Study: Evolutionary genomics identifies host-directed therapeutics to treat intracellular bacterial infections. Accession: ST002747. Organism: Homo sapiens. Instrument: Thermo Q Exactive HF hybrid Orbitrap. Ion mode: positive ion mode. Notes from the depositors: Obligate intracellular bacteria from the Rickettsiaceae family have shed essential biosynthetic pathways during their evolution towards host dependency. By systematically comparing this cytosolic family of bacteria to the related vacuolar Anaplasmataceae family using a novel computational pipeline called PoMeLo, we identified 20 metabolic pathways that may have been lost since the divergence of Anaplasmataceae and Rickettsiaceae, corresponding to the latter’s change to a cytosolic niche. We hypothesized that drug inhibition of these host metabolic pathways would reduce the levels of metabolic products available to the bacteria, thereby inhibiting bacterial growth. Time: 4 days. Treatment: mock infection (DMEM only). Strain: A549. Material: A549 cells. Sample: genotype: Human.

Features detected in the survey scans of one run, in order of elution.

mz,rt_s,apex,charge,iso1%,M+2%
150.0912,63,4.5e5,-,-,-
211.1691,63,4.4e5,-,-,-
248.1492,63,3.9e5,-,-,-
125.1073,63,3.0e5,-,-,-
88.0505,63,2.9e5,-,-,-
238.1646,63,2.4e5,-,-,-
437.7959,63,2.3e5,-,-,-
177.0691,64,1.8e6,-,-,-
231.1588,64,7.7e5,-,-,-
234.1336,64,5.6e5,-,-,-
189.0481,64,4.7e5,-,-,-
88.0215,64,4.3e5,-,-,-
125.9722,64,4.3e5,-,-,-
158.1538,64,3.9e5,-,-,-
165.0312,64,3.7e5,-,-,-
271.1903,64,2.3e5,-,-,-
134.0633,64,2.3e5,-,-,-
279.0931,64,2.0e6,1,24,-
272.1853,64,1.4e6,-,-,-
264.1803,64,1.3e6,-,-,-
255.1588,64,1.1e6,-,-,-
188.9785,64,7.6e5,-,-,-
204.1132,64,7.1e5,-,-,-
432.2377,64,5.8e5,-,-,-
199.9751,64,5.7e5,-,-,-
273.2533,64,3.5e5,-,-,-
182.0577,64,3.2e5,-,-,-
193.1586,64,3.2e5,-,-,-
310.2220,64,3.1e5,-,-,-
205.1005,64,3.1e5,-,-,-
302.9161,64,3.0e5,-,-,-
320.8841,64,2.6e5,-,-,-
230.0845,64,2.6e5,-,-,-
253.1432,64,2.5e5,-,-,-
147.1205,64,2.5e5,-,-,-
286.1646,64,2.3e5,-,-,-
141.9832,64,2.0e6,1,7,17
172.9563,64,1.6e6,-,-,-
112.0179,64,1.4e6,-,-,-
433.8188,64,1.0e6,-,-,-
